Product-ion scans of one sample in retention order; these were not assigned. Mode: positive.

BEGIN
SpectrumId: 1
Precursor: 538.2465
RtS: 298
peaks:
1) 538.2460 | 999
2) 520.2346 | 132
3) 337.1032 | 80
4) 149.0580 | 56
5) 535.3277 | 53
6) 105.0350 | 50
7) 135.1163 | 46
8) 502.2221 | 44
9) 162.1138 | 43
10) 521.2438 | 43
11) 536.3250 | 40
END

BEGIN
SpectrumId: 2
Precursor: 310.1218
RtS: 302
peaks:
1) 166.9550 | 999
2) 116.0155 | 325
3) 118.0312 | 305
4) 71.0123 | 172
5) 100.0212 | 132
6) 167.9599 | 80
7) 184.9652 | 55
8) 86.9873 | 45
9) 105.0334 | 44
10) 197.0152 | 43
11) 121.0279 | 39
12) 120.0284 | 35
13) 149.0587 | 34
14) 168.9467 | 34
END

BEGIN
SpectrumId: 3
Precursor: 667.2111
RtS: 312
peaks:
1) 353.0967 | 999
2) 337.1014 | 701
3) 354.1012 | 186
4) 338.1096 | 115
5) 204.0842 | 101
6) 138.0531 | 62
7) 144.0673 | 58
8) 188.1039 | 48
9) 299.1352 | 46
10) 355.1089 | 43
11) 186.0770 | 41
END

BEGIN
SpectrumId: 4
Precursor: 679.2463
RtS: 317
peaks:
1) 365.1334 | 999
2) 337.1018 | 537
3) 366.1356 | 201
4) 338.1047 | 98
5) 353.0968 | 44
6) 367.1143 | 22
7) 367.1438 | 21
END

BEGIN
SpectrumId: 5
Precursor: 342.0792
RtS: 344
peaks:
1) 105.0325 | 999
2) 163.0742 | 826
3) 164.0782 | 115
4) 149.0595 | 92
5) 106.0360 | 54
6) 283.0294 | 44
7) 150.9823 | 41
8) 238.9972 | 38
9) 197.0110 | 31
10) 281.0317 | 31
11) 195.0119 | 30
12) 212.9828 | 26
END

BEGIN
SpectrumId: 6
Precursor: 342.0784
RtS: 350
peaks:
1) 105.0326 | 999
2) 163.0738 | 823
3) 149.0595 | 115
4) 106.0361 | 63
5) 164.0792 | 46
6) 212.9859 | 42
7) 77.0397 | 32
8) 150.9840 | 31
9) 195.0125 | 30
10) 230.9922 | 28
END

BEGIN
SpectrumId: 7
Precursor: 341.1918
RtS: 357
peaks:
1) 105.0329 | 999
2) 163.0744 | 812
3) 149.0589 | 149
4) 341.1906 | 74
5) 164.0778 | 66
6) 106.0359 | 48
7) 283.0244 | 40
8) 230.9966 | 30
9) 212.9844 | 30
10) 133.0634 | 27
11) 197.0130 | 25
END

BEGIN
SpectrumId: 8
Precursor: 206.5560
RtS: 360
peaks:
1) 105.0334 | 999
2) 150.9832 | 558
3) 197.0106 | 348
4) 168.9931 | 297
5) 179.0009 | 147
6) 77.0383 | 143
7) 95.0480 | 143
8) 151.9853 | 106
9) 160.9885 | 81
10) 106.0375 | 70
11) 195.0111 | 56
12) 132.9717 | 45
13) 117.0016 | 44
14) 182.9707 | 44
END

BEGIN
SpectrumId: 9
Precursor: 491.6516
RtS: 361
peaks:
1) 334.0939 | 999
2) 149.0586 | 607
3) 105.0327 | 392
4) 475.1028 | 291
5) 335.0969 | 124
6) 371.0772 | 123
7) 215.0211 | 104
8) 389.0870 | 95
9) 285.0623 | 86
10) 476.1053 | 79
11) 197.0110 | 68
12) 150.0620 | 65
13) 267.0518 | 65
14) 179.0003 | 40
END

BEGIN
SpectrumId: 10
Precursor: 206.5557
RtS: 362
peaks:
1) 105.0340 | 999
2) 150.9832 | 507
3) 197.0104 | 382
4) 168.9929 | 325
5) 179.0004 | 258
6) 95.0487 | 244
7) 77.0376 | 232
8) 160.9892 | 90
9) 106.0469 | 63
10) 151.9849 | 58
11) 148.9878 | 49
12) 198.0153 | 38
13) 195.0046 | 36
14) 202.0119 | 35
END

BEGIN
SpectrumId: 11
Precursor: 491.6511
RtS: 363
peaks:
1) 334.0938 | 999
2) 149.0586 | 610
3) 105.0326 | 398
4) 475.1025 | 285
5) 371.0771 | 124
6) 335.0963 | 123
7) 215.0210 | 102
8) 389.0872 | 93
9) 285.0621 | 84
10) 476.1053 | 77
11) 197.0108 | 68
12) 267.0522 | 61
13) 150.0620 | 61
14) 179.0001 | 39
END

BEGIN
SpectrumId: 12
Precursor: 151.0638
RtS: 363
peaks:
1) 105.0342 | 999
2) 95.0482 | 319
3) 77.0379 | 260
4) 149.0587 | 168
5) 106.0371 | 161
6) 96.0523 | 41
7) 78.0418 | 33
END

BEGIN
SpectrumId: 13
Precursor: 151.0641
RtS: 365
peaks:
1) 105.0341 | 999
2) 95.0484 | 320
3) 77.0380 | 238
4) 149.0589 | 173
5) 106.0366 | 165
6) 78.0411 | 32
END

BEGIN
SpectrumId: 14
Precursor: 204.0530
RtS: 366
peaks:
1) 105.0340 | 999
2) 150.9831 | 782
3) 168.9918 | 257
4) 77.0384 | 226
5) 179.0029 | 155
6) 197.0101 | 140
7) 95.0486 | 120
8) 132.9713 | 87
9) 160.9813 | 77
10) 194.9733 | 51
END

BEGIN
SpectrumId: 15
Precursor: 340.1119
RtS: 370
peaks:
1) 105.0327 | 999
2) 149.0580 | 498
3) 163.0733 | 360
4) 338.1074 | 338
5) 150.9830 | 136
6) 212.9814 | 132
7) 283.0231 | 108
8) 168.9925 | 96
9) 195.0073 | 85
10) 239.0011 | 82
11) 337.1017 | 73
12) 106.0361 | 61
13) 230.9922 | 60
14) 95.0472 | 43
END

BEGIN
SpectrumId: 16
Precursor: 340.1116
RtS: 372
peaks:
1) 105.0328 | 999
2) 163.0739 | 326
3) 149.0594 | 277
4) 338.1057 | 270
5) 283.0228 | 123
6) 150.9822 | 100
7) 239.0000 | 82
8) 212.9815 | 71
9) 215.0211 | 71
10) 195.0102 | 59
11) 95.0466 | 57
12) 337.1034 | 53
13) 168.9926 | 41
14) 267.0525 | 39
END

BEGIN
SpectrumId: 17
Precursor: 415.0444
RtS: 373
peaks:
1) 149.0586 | 999
2) 105.0316 | 506
3) 283.0239 | 441
4) 371.1839 | 282
5) 238.9976 | 215
6) 150.9827 | 153
7) 212.9800 | 146
8) 197.0107 | 114
9) 150.0611 | 100
10) 220.9896 | 100
11) 372.1826 | 96
12) 265.0172 | 90
13) 387.0722 | 89
14) 369.1735 | 89
END

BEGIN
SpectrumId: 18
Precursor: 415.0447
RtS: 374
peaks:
1) 149.0582 | 999
2) 105.0333 | 292
3) 283.0254 | 256
4) 238.9991 | 181
5) 371.1843 | 150
6) 215.0214 | 131
7) 195.0085 | 121
8) 212.9829 | 106
9) 389.1997 | 86
10) 353.1680 | 84
11) 150.9816 | 81
12) 372.1871 | 77
13) 150.0637 | 72
14) 230.9947 | 68
END

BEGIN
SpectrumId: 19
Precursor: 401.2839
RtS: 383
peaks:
1) 401.2837 | 999
2) 149.0578 | 298
3) 105.0328 | 222
4) 133.9689 | 222
5) 115.9595 | 139
6) 215.0204 | 134
7) 399.3004 | 82
8) 151.9789 | 77
9) 197.0114 | 72
10) 399.0749 | 55
11) 247.9333 | 44
12) 267.0535 | 44
13) 295.9756 | 43
14) 131.9749 | 42
END

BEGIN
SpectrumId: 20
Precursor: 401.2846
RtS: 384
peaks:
1) 401.2826 | 999
2) 149.0582 | 337
3) 105.0315 | 257
4) 133.9690 | 243
5) 215.0186 | 241
6) 115.9597 | 197
7) 197.0124 | 121
8) 178.9981 | 107
9) 399.3019 | 82
10) 247.9295 | 62
11) 285.0637 | 53
12) 151.9779 | 51
13) 373.9591 | 47
14) 269.0270 | 46
END

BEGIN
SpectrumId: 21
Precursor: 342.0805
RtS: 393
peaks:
1) 105.0326 | 999
2) 163.0744 | 861
3) 149.0587 | 185
4) 164.0764 | 125
5) 106.0365 | 79
6) 150.9829 | 63
7) 283.0222 | 57
8) 95.0499 | 53
9) 195.0108 | 38
10) 265.0086 | 34
11) 238.9953 | 28
END

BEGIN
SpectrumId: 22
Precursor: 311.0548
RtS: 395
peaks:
1) 149.0582 | 999
2) 105.0327 | 608
3) 150.9823 | 302
4) 168.9940 | 169
5) 209.0249 | 121
6) 215.0197 | 110
7) 253.0144 | 98
8) 212.9821 | 91
9) 230.9917 | 66
10) 229.0253 | 46
11) 130.9777 | 46
12) 151.9881 | 45
13) 192.9093 | 45
14) 132.9702 | 43
END

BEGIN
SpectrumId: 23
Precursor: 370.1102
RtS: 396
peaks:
1) 105.0325 | 999
2) 163.0742 | 385
3) 253.0140 | 227
4) 209.0222 | 102
5) 150.9820 | 87
6) 106.0355 | 72
7) 212.9826 | 64
8) 168.9936 | 45
9) 191.0141 | 45
10) 164.0773 | 36
11) 130.9764 | 36
12) 357.0417 | 34
13) 235.0073 | 30
14) 95.0485 | 30
END

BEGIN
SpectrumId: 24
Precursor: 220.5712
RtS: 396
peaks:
1) 150.9828 | 999
2) 105.0335 | 767
3) 168.9929 | 530
4) 215.0216 | 470
5) 197.0107 | 245
6) 95.0485 | 151
7) 178.9997 | 143
8) 151.9850 | 142
9) 77.0384 | 134
10) 148.9873 | 117
11) 212.9819 | 117
12) 209.0229 | 107
13) 132.9730 | 104
14) 164.9623 | 72
END

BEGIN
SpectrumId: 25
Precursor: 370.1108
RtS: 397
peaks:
1) 105.0319 | 999
2) 163.0739 | 499
3) 253.0143 | 190
4) 209.0229 | 165
5) 150.9821 | 117
6) 164.0787 | 89
7) 95.0485 | 87
8) 212.9829 | 63
9) 191.0122 | 62
10) 77.0367 | 59
11) 130.9778 | 50
12) 357.0433 | 46
13) 168.9938 | 46
14) 111.0435 | 43
END

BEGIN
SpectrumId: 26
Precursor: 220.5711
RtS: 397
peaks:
1) 150.9828 | 999
2) 105.0325 | 962
3) 168.9926 | 654
4) 215.0217 | 455
5) 197.0104 | 408
6) 209.0247 | 186
7) 151.9861 | 180
8) 178.9993 | 164
9) 212.9826 | 149
10) 132.9721 | 121
11) 160.9871 | 112
12) 77.0386 | 107
13) 81.0315 | 92
14) 148.9870 | 88
END

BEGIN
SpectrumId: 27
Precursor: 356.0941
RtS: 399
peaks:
1) 105.0335 | 999
2) 149.0571 | 435
3) 163.0734 | 394
4) 212.9834 | 164
5) 150.9854 | 122
6) 106.0394 | 92
7) 283.0277 | 86
8) 253.0129 | 78
9) 230.9965 | 72
10) 168.9944 | 70
11) 197.0118 | 67
12) 238.9928 | 59
13) 209.0241 | 55
END

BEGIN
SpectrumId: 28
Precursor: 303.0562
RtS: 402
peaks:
1) 105.0328 | 999
2) 149.0578 | 833
3) 150.9828 | 451
4) 212.9826 | 295
5) 168.9926 | 257
6) 283.0285 | 165
7) 238.9978 | 153
8) 179.0006 | 81
9) 230.9897 | 80
10) 194.9713 | 77
11) 166.9756 | 72
12) 106.0370 | 68
13) 195.0094 | 65
14) 77.0368 | 65
END

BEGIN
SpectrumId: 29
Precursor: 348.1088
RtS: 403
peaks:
1) 105.0321 | 999
2) 215.0199 | 441
3) 149.0588 | 434
4) 197.0105 | 395
5) 163.0742 | 354
6) 179.0004 | 179
7) 164.0775 | 128
8) 106.0354 | 113
9) 160.9907 | 99
10) 216.0253 | 58
11) 165.0744 | 57
12) 150.0625 | 53
END

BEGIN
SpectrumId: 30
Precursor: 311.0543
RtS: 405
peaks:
1) 149.0592 | 999
2) 105.0324 | 585
3) 150.9831 | 519
4) 209.0237 | 250
5) 212.9819 | 250
6) 253.0142 | 245
7) 168.9925 | 219
8) 148.9892 | 109
9) 191.0134 | 83
10) 230.9926 | 74
11) 132.9720 | 65
12) 197.0100 | 64
13) 254.0173 | 57
14) 194.9697 | 52
END

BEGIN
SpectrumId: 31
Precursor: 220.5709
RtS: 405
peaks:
1) 150.9822 | 999
2) 105.0330 | 837
3) 168.9931 | 499
4) 215.0210 | 369
5) 197.0103 | 231
6) 95.0475 | 163
7) 212.9823 | 153
8) 178.9997 | 144
9) 160.9879 | 114
10) 151.9849 | 108
11) 77.0374 | 96
12) 132.9716 | 96
13) 209.0243 | 85
14) 106.0366 | 81
END

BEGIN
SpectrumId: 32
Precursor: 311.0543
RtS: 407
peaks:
1) 149.0582 | 999
2) 105.0326 | 563
3) 150.9810 | 442
4) 209.0234 | 333
5) 168.9934 | 306
6) 253.0124 | 283
7) 212.9814 | 253
8) 191.0122 | 123
9) 230.9933 | 109
10) 194.9726 | 72
11) 197.0112 | 71
12) 130.9772 | 63
13) 148.9886 | 57
14) 271.0235 | 54
END

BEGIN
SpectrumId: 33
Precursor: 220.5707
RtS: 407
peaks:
1) 150.9825 | 999
2) 105.0326 | 888
3) 168.9925 | 476
4) 215.0206 | 323
5) 197.0095 | 236
6) 212.9821 | 155
7) 95.0480 | 128
8) 77.0379 | 119
9) 178.9985 | 109
10) 209.0235 | 107
11) 148.9861 | 96
12) 132.9709 | 92
13) 106.0358 | 92
14) 151.9842 | 76
END

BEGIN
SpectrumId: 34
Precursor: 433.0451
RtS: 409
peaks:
1) 105.0324 | 999
2) 163.0736 | 823
3) 253.0134 | 140
4) 209.0252 | 94
5) 106.0351 | 69
6) 433.0455 | 64
7) 164.0771 | 63
8) 212.9818 | 49
9) 311.0084 | 40
10) 353.1729 | 38
11) 311.0556 | 34
12) 271.0238 | 31
13) 335.1639 | 27
14) 312.0616 | 25
END

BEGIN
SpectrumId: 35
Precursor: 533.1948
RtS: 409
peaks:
1) 163.0739 | 999
2) 503.1327 | 839
3) 105.0326 | 828
4) 362.1244 | 712
5) 399.1064 | 557
6) 301.1069 | 339
7) 521.1426 | 297
8) 504.1353 | 263
9) 215.0199 | 147
10) 381.0973 | 120
11) 400.1108 | 118
12) 522.1446 | 106
13) 164.0762 | 100
14) 319.0434 | 93
END

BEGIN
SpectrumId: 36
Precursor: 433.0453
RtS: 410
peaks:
1) 105.0321 | 999
2) 163.0738 | 823
3) 253.0128 | 191
4) 353.1732 | 102
5) 106.0361 | 75
6) 164.0762 | 74
7) 311.0525 | 48
8) 433.0428 | 47
9) 150.9816 | 45
10) 212.9848 | 40
11) 311.0123 | 35
12) 209.0263 | 34
13) 215.0227 | 25
14) 149.0589 | 24
END

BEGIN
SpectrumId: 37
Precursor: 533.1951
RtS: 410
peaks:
1) 163.0742 | 999
2) 105.0324 | 942
3) 503.1324 | 869
4) 362.1253 | 820
5) 399.1067 | 613
6) 521.1436 | 384
7) 301.1083 | 329
8) 504.1353 | 321
9) 400.1103 | 168
10) 381.0975 | 167
11) 164.0769 | 135
12) 215.0218 | 130
13) 319.0440 | 123
14) 522.1426 | 109
END

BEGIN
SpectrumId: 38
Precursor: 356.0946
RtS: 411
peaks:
1) 105.0324 | 999
2) 163.0738 | 606
3) 149.0583 | 341
4) 95.0488 | 40
5) 106.0338 | 38
6) 238.9974 | 36
7) 150.9827 | 34
8) 283.0276 | 31
9) 212.9807 | 29
10) 168.9885 | 21
END

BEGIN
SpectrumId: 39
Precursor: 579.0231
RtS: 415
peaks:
1) 133.0872 | 999
2) 89.0601 | 588
3) 177.1130 | 569
4) 247.2057 | 532
5) 121.0656 | 499
6) 451.2330 | 487
7) 407.2068 | 455
8) 144.0781 | 408
9) 495.2570 | 340
10) 291.2353 | 307
11) 166.0918 | 285
12) 147.0377 | 225
13) 160.0474 | 218
14) 102.0683 | 202
END

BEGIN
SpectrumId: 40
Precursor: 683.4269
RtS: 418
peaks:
1) 683.4214 | 999
2) 133.0882 | 94
3) 680.4137 | 74
4) 247.2108 | 72
5) 680.9164 | 70
6) 177.1159 | 53
7) 366.1458 | 48
8) 291.2373 | 48
9) 89.0614 | 46
10) 144.0801 | 42
11) 365.1409 | 35
12) 451.2375 | 31
13) 681.4130 | 31
14) 121.0661 | 29
END

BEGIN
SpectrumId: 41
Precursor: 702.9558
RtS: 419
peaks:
1) 133.0884 | 999
2) 247.2093 | 638
3) 89.0618 | 538
4) 177.1160 | 499
5) 291.2373 | 480
6) 365.1429 | 350
7) 144.0797 | 287
8) 166.0933 | 281
9) 451.2395 | 249
10) 121.0663 | 235
11) 407.2113 | 200
12) 495.2648 | 183
13) 221.1421 | 181
14) 188.1081 | 153
END

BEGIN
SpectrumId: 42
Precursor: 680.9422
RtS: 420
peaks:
1) 365.1420 | 999
2) 337.1104 | 506
3) 133.0883 | 407
4) 247.2106 | 273
5) 366.1454 | 248
6) 291.2370 | 209
7) 177.1160 | 171
8) 89.0609 | 154
9) 166.0935 | 134
10) 144.0806 | 117
11) 407.2117 | 115
12) 121.0665 | 114
13) 451.2354 | 104
14) 147.0833 | 94
END

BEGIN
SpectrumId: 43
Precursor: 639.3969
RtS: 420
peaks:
1) 639.3939 | 999
2) 636.3856 | 104
3) 636.8867 | 83
4) 133.0881 | 74
5) 247.2097 | 66
6) 89.0615 | 50
7) 177.1156 | 40
8) 637.3896 | 39
9) 291.2375 | 37
10) 451.2379 | 28
11) 121.0669 | 28
12) 144.0807 | 27
13) 407.2111 | 27
14) 166.0938 | 24
END

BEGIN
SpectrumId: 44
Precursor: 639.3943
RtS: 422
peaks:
1) 639.3918 | 999
2) 636.3831 | 120
3) 133.0885 | 79
4) 636.8870 | 66
5) 247.2087 | 54
6) 89.0610 | 50
7) 177.1149 | 45
8) 144.0801 | 39
9) 637.3890 | 38
10) 291.2367 | 31
11) 121.0665 | 27
12) 451.2387 | 27
13) 407.2138 | 24
14) 166.0935 | 23
END

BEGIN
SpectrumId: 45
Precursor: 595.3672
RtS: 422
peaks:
1) 595.3647 | 999
2) 592.3561 | 121
3) 592.8574 | 90
4) 133.0884 | 62
5) 89.0608 | 48
6) 247.2089 | 47
7) 144.0804 | 37
8) 121.0668 | 37
9) 177.1143 | 37
10) 593.3609 | 36
11) 291.2376 | 35
12) 407.2086 | 28
13) 495.2606 | 22
14) 147.0824 | 20
END

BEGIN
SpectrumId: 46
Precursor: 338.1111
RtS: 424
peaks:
1) 338.1131 | 999
2) 105.0363 | 718
3) 149.0635 | 399
4) 212.9849 | 214
5) 215.0242 | 203
6) 191.0185 | 173
7) 239.0006 | 153
END

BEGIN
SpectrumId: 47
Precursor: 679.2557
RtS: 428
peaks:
1) 365.1391 | 999
2) 337.1080 | 469
3) 366.1439 | 221
4) 338.1112 | 98
5) 133.0864 | 49
6) 291.2357 | 34
7) 677.4465 | 33
8) 247.2091 | 31
9) 367.1432 | 30
10) 177.1124 | 23
END

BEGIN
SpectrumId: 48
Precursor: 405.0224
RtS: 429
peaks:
1) 149.0603 | 999
2) 105.0350 | 376
3) 164.9865 | 165
4) 150.0651 | 127
5) 192.9825 | 120
6) 319.1572 | 81
7) 283.0290 | 73
8) 239.0023 | 61
9) 148.9904 | 58
10) 283.2646 | 53
11) 212.9868 | 45
12) 195.0155 | 43
13) 265.0215 | 42
14) 333.1495 | 33
END

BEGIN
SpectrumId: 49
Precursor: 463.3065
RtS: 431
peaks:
1) 463.3066 | 999
2) 433.1983 | 111
3) 451.2059 | 62
4) 461.2148 | 61
5) 149.0615 | 49
6) 415.1862 | 34
7) 434.1978 | 28
8) 283.0234 | 21
9) 397.1739 | 21
10) 433.1602 | 20
11) 452.2134 | 19
12) 156.0806 | 18
13) 337.1616 | 17
14) 150.0632 | 17
END

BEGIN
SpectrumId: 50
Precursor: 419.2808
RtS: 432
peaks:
1) 419.2801 | 999
2) 149.0604 | 113
3) 105.0334 | 78
4) 415.1856 | 46
5) 207.0531 | 40
6) 163.0515 | 35
END

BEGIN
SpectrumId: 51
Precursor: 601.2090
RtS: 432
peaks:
1) 601.2095 | 999
2) 381.0977 | 256
3) 233.0806 | 182
4) 479.1707 | 103
5) 382.1003 | 33
6) 133.0857 | 29
7) 149.0613 | 29
8) 480.1760 | 26
9) 234.0851 | 22
10) 599.3652 | 17
11) 105.0345 | 16
12) 261.1114 | 15
13) 163.0775 | 14
14) 365.1435 | 12
END

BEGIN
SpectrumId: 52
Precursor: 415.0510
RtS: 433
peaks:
1) 149.0609 | 999
2) 105.0346 | 456
3) 283.0287 | 225
4) 239.0011 | 150
5) 195.0092 | 140
6) 150.0638 | 133
7) 150.9855 | 113
8) 413.2911 | 94
9) 265.0184 | 74
10) 212.9871 | 61
11) 220.9920 | 61
12) 151.0759 | 60
13) 303.1829 | 58
14) 230.9953 | 58
END

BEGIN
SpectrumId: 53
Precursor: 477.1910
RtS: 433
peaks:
1) 449.1711 | 999
2) 475.3105 | 913
3) 431.1603 | 305
4) 411.1298 | 261
5) 450.1720 | 226
6) 409.1159 | 207
7) 472.1855 | 158
8) 454.1803 | 150
9) 133.0887 | 135
10) 451.1703 | 135
11) 412.1363 | 108
12) 432.1603 | 104
13) 433.2025 | 92
14) 413.1564 | 84
END

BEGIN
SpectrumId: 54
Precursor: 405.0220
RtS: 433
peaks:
1) 149.0614 | 999
2) 105.0350 | 323
3) 283.0246 | 86
4) 150.0641 | 71
5) 238.9991 | 64
6) 164.9881 | 48
7) 192.9816 | 44
8) 150.9869 | 43
9) 333.1559 | 33
10) 384.2478 | 32
11) 146.9782 | 32
12) 215.0272 | 29
13) 195.0146 | 28
14) 207.0563 | 28
END

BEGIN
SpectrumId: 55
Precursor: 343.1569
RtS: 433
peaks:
1) 105.0344 | 999
2) 163.0771 | 834
3) 149.0610 | 156
4) 164.0808 | 110
5) 239.0025 | 72
6) 195.0102 | 65
7) 283.0313 | 62
8) 106.0380 | 55
9) 150.9858 | 54
10) 341.2223 | 29
END

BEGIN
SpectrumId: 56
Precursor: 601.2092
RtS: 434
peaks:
1) 601.2086 | 999
2) 381.0974 | 256
3) 233.0804 | 188
4) 479.1709 | 115
5) 480.1780 | 49
6) 382.1018 | 42
7) 234.0837 | 37
8) 133.0873 | 23
9) 177.1149 | 19
10) 149.0614 | 18
11) 365.1393 | 16
12) 89.0621 | 15
13) 163.0797 | 13
14) 261.1128 | 11
END

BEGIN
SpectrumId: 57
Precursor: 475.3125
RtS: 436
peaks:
1) 473.3484 | 999
2) 475.3117 | 742
3) 449.1689 | 439
4) 472.3018 | 292
5) 472.8061 | 178
6) 411.1323 | 151
7) 431.1624 | 128
8) 413.1489 | 73
9) 149.0620 | 72
10) 105.0356 | 66
11) 472.1794 | 58
12) 409.1183 | 54
13) 450.1646 | 53
14) 454.1773 | 51
END

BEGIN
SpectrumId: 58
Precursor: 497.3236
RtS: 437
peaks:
1) 497.3260 | 999
2) 494.3169 | 175
3) 494.8171 | 170
4) 283.0285 | 90
5) 133.0848 | 76
6) 337.1049 | 63
7) 433.2057 | 56
8) 105.0342 | 56
9) 147.0402 | 49
10) 177.1141 | 44
11) 89.0598 | 43
12) 494.5676 | 42
13) 85.1048 | 41
14) 495.3113 | 41
END

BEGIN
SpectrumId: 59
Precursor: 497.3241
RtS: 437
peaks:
1) 497.3246 | 999
2) 494.3156 | 214
3) 494.8183 | 123
4) 105.0352 | 98
5) 495.3198 | 94
6) 337.1065 | 87
7) 149.0623 | 79
8) 133.0883 | 72
9) 415.1914 | 65
10) 433.2011 | 58
11) 333.1918 | 48
12) 473.1792 | 48
13) 238.9999 | 46
14) 283.0244 | 43
END

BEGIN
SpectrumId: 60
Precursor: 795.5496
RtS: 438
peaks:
1) 795.5506 | 999
2) 793.4755 | 7
3) 792.5956 | 6
4) 89.0605 | 6
5) 133.0881 | 6
6) 729.9314 | 5
7) 149.0620 | 5
END

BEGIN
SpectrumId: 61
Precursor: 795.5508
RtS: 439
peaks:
1) 795.5501 | 999
2) 133.0879 | 10
3) 792.6028 | 8
4) 221.1391 | 5
END

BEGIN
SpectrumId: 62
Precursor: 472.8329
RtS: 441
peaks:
1) 133.0882 | 999
2) 89.0602 | 974
3) 449.1649 | 635
4) 177.1144 | 471
5) 431.1584 | 413
6) 411.1365 | 395
7) 289.1674 | 384
8) 413.1458 | 302
9) 251.0812 | 273
10) 149.0597 | 264
11) 429.1446 | 258
12) 447.1730 | 240
13) 333.1890 | 237
14) 321.1209 | 218
END

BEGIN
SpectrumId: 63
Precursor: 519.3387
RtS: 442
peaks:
1) 519.3373 | 999
2) 517.3768 | 608
3) 449.1698 | 397
4) 431.1577 | 180
5) 516.8319 | 168
6) 516.3270 | 147
7) 472.1821 | 116
8) 411.1302 | 100
9) 450.1719 | 74
10) 451.1648 | 70
11) 454.1719 | 69
12) 413.1437 | 63
13) 89.0589 | 60
14) 133.0878 | 40
END

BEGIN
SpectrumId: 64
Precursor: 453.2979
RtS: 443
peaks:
1) 453.2976 | 999
2) 450.2899 | 498
3) 450.7888 | 425
4) 133.0876 | 179
5) 451.2940 | 132
6) 428.2766 | 94
7) 251.0820 | 94
8) 89.0614 | 88
9) 177.1145 | 76
10) 105.0354 | 62
11) 277.0948 | 44
12) 207.0552 | 43
13) 428.7775 | 42
14) 147.0396 | 41
END

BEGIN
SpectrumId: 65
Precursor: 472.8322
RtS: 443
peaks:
1) 449.1703 | 999
2) 133.0876 | 941
3) 89.0607 | 916
4) 177.1125 | 724
5) 411.1328 | 597
6) 85.1042 | 539
7) 105.0368 | 415
8) 289.1640 | 408
9) 144.0785 | 395
10) 333.1929 | 391
11) 337.1073 | 381
12) 409.1183 | 381
13) 431.1576 | 347
14) 304.3631 | 309
END

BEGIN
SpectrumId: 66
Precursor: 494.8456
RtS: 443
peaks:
1) 283.0275 | 999
2) 133.0871 | 957
3) 89.0600 | 899
4) 105.0343 | 837
5) 177.1165 | 812
6) 469.2674 | 530
7) 333.1908 | 485
8) 337.1083 | 485
9) 215.0289 | 406
10) 144.0818 | 394
11) 239.0032 | 389
12) 492.2928 | 373
13) 149.0642 | 348
14) 102.0683 | 344
END

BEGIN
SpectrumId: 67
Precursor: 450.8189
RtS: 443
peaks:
1) 133.0867 | 999
2) 89.0611 | 892
3) 333.1885 | 500
4) 233.0703 | 459
5) 102.0674 | 407
6) 149.0583 | 384
7) 177.1135 | 355
8) 105.0320 | 344
9) 277.0931 | 329
10) 144.0796 | 315
11) 289.1630 | 303
12) 251.0835 | 237
13) 337.0977 | 231
14) 225.0664 | 228
END

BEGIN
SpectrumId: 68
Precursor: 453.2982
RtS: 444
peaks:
1) 453.2972 | 999
2) 450.2901 | 406
3) 450.7903 | 298
4) 451.2897 | 92
5) 89.0611 | 85
6) 177.1147 | 79
7) 149.0598 | 72
8) 428.2753 | 55
9) 277.0997 | 41
10) 251.0810 | 39
11) 377.2195 | 30
12) 147.0369 | 29
13) 428.7772 | 29
14) 283.0279 | 28
END

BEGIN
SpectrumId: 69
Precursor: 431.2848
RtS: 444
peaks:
1) 429.3221 | 999
2) 431.2836 | 860
3) 428.2732 | 819
4) 428.7765 | 698
5) 429.2830 | 301
6) 105.0341 | 294
7) 251.0809 | 194
8) 149.0614 | 186
9) 163.0750 | 143
10) 89.0598 | 104
11) 406.2642 | 95
12) 406.7585 | 91
13) 277.1007 | 89
14) 233.0666 | 77
END

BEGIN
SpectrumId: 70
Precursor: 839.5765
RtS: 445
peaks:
1) 839.5770 | 999
2) 133.0888 | 12
3) 835.6197 | 8
4) 177.1167 | 7
5) 89.0602 | 6
6) 836.6323 | 6
7) 178.1198 | 5
END

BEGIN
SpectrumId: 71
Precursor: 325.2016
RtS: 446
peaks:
1) 325.2014 | 999
2) 293.0714 | 173
3) 269.1386 | 132
4) 179.0031 | 127
5) 249.0425 | 123
6) 205.0145 | 72
7) 226.8925 | 46
8) 310.3131 | 39
9) 105.0344 | 38
10) 224.0309 | 35
11) 134.9767 | 33
END

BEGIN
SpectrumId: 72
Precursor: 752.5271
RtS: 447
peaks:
1) 752.5268 | 999
2) 149.0614 | 16
END

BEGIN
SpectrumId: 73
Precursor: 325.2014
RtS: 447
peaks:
1) 325.2034 | 999
2) 249.0448 | 210
3) 179.0042 | 157
4) 293.0690 | 139
5) 223.0295 | 117
6) 105.0359 | 115
7) 269.1412 | 102
8) 205.0152 | 80
9) 226.8958 | 74
10) 149.0581 | 65
11) 294.0759 | 64
12) 150.9691 | 57
13) 116.9660 | 53
14) 215.0316 | 50
END

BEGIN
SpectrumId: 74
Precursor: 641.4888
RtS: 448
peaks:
1) 325.2022 | 999
2) 337.1081 | 753
3) 326.2054 | 158
4) 133.0888 | 151
5) 338.1098 | 141
6) 89.0603 | 81
7) 177.1143 | 65
8) 183.2119 | 38
9) 339.1148 | 27
10) 85.1014 | 25
11) 127.1497 | 25
12) 327.2065 | 23
13) 221.1384 | 21
14) 134.0888 | 20
END

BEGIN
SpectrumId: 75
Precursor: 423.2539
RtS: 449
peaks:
1) 180.9915 | 999
2) 152.9964 | 440
3) 162.9805 | 335
4) 199.0020 | 166
5) 134.9853 | 106
6) 237.0541 | 45
7) 181.9955 | 37
END

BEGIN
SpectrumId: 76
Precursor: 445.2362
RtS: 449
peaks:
1) 443.3379 | 999
2) 445.2361 | 253
3) 389.1731 | 100
4) 179.0696 | 74
5) 315.0992 | 72
6) 259.0366 | 59
7) 333.1108 | 51
8) 343.1693 | 23
9) 390.1763 | 22
10) 371.1619 | 21
END

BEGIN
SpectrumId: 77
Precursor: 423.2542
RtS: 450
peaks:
1) 180.9914 | 999
2) 152.9960 | 491
3) 162.9806 | 308
4) 199.0021 | 163
5) 134.9852 | 108
6) 181.9955 | 40
7) 237.0559 | 32
END

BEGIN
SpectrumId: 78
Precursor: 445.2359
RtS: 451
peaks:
1) 443.3375 | 999
2) 445.2356 | 139
3) 389.1725 | 67
4) 179.0695 | 46
5) 315.0988 | 41
6) 259.0369 | 38
7) 333.1108 | 29
END

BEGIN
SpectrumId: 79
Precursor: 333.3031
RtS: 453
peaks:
1) 149.0611 | 999
2) 105.0345 | 444
3) 150.0669 | 115
4) 215.0271 | 60
5) 150.9846 | 41
6) 226.8945 | 38
7) 151.0695 | 36
8) 179.0028 | 35
9) 209.0317 | 31
END

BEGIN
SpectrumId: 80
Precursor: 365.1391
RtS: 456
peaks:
1) 365.1380 | 999
2) 105.0338 | 163
3) 149.0629 | 101
4) 215.0250 | 93
5) 362.2302 | 62
6) 251.0857 | 57
7) 362.7383 | 57
8) 212.9915 | 53
END

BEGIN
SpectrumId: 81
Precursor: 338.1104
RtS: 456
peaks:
1) 338.1101 | 999
2) 105.0326 | 440
3) 318.2101 | 294
4) 251.0783 | 226
5) 149.0638 | 223
6) 207.0545 | 212
7) 239.0012 | 183
8) 321.1221 | 173
9) 131.0033 | 150
END

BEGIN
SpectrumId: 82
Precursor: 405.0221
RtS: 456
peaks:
1) 149.0612 | 999
2) 105.0339 | 329
3) 150.0665 | 102
4) 283.0291 | 82
5) 195.0133 | 60
6) 239.0025 | 56
7) 164.9875 | 49
8) 335.1717 | 48
9) 212.9876 | 47
10) 402.3191 | 39
11) 150.9837 | 36
12) 230.9944 | 34
13) 405.0216 | 33
14) 173.9873 | 30
END

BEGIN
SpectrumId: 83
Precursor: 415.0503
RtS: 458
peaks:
1) 149.0609 | 999
2) 105.0351 | 383
3) 413.2942 | 340
4) 283.0286 | 337
5) 413.3261 | 206
6) 238.9994 | 143
7) 150.9843 | 132
8) 195.0120 | 99
9) 230.9975 | 87
10) 177.0019 | 70
11) 212.9851 | 70
12) 284.0356 | 69
13) 168.9966 | 59
14) 265.0171 | 53
END

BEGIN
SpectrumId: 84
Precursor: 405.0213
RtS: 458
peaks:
1) 149.0609 | 999
2) 105.0347 | 458
3) 150.0643 | 117
4) 283.0265 | 77
5) 164.9882 | 68
6) 150.9856 | 58
7) 212.9854 | 50
8) 238.9993 | 46
9) 215.9995 | 39
10) 220.9924 | 32
11) 384.2446 | 30
12) 106.0404 | 27
END

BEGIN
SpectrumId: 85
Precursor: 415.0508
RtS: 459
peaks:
1) 149.0603 | 999
2) 105.0338 | 393
3) 413.3259 | 350
4) 283.0298 | 255
5) 413.2947 | 216
6) 238.9996 | 213
7) 195.0123 | 154
8) 212.9880 | 131
9) 150.0660 | 130
10) 150.9875 | 104
11) 389.2596 | 70
12) 177.0041 | 66
13) 163.0772 | 54
14) 284.0309 | 54
END

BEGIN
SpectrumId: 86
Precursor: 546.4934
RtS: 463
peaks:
1) 546.4925 | 999
2) 528.4802 | 177
3) 337.1083 | 153
4) 529.4832 | 72
5) 338.1109 | 57
6) 149.0634 | 40
7) 233.0802 | 39
8) 399.0731 | 39
9) 137.1347 | 35
10) 417.0813 | 31
11) 105.0368 | 28
12) 492.4547 | 25
END

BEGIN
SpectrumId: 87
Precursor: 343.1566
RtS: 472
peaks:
1) 105.0345 | 999
2) 163.0772 | 640
3) 149.0607 | 225
4) 106.0364 | 117
5) 150.9856 | 78
6) 215.0220 | 77
7) 283.0266 | 74
8) 239.0007 | 68
9) 164.0817 | 64
10) 212.9849 | 56
11) 195.0106 | 54
12) 281.0365 | 49
13) 95.0513 | 43
14) 150.0651 | 34
END

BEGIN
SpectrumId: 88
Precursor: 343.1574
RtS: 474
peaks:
1) 105.0344 | 999
2) 163.0756 | 642
3) 149.0614 | 131
4) 239.0011 | 87
5) 106.0367 | 82
6) 164.0787 | 53
7) 283.0292 | 52
8) 195.0110 | 51
9) 150.9863 | 47
10) 77.0404 | 45
11) 176.9985 | 38
12) 212.9860 | 36
13) 168.9971 | 33
14) 95.0465 | 32
END

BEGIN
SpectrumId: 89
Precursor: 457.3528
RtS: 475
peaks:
1) 457.3517 | 999
2) 149.0611 | 118
3) 150.0636 | 29
4) 105.0323 | 28
5) 283.0258 | 28
END

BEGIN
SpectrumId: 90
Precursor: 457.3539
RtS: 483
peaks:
1) 457.3514 | 999
2) 105.0342 | 140
3) 355.1965 | 122
4) 149.0597 | 72
5) 455.3530 | 48
6) 337.1779 | 47
7) 421.3469 | 36
8) 356.1999 | 32
9) 434.0818 | 31
10) 215.0274 | 27
11) 192.9822 | 25
12) 253.0170 | 25
END

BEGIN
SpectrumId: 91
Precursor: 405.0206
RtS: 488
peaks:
1) 149.0607 | 999
2) 105.0342 | 471
3) 150.0647 | 122
4) 239.0029 | 84
5) 283.0264 | 65
6) 106.0381 | 59
7) 212.9835 | 57
8) 195.0102 | 39
9) 164.9856 | 36
10) 163.0768 | 35
11) 215.9927 | 34
12) 150.9855 | 31
13) 168.9984 | 29
14) 173.9881 | 24
END

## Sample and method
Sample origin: Homo sapiens
Mass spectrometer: maXis
Preparation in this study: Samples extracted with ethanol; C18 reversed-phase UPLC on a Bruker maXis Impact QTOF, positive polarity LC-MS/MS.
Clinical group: healthy late preterm infant
Method: C18 RP-UPLC maXis Impact positive mode
Material: feces
MassIVE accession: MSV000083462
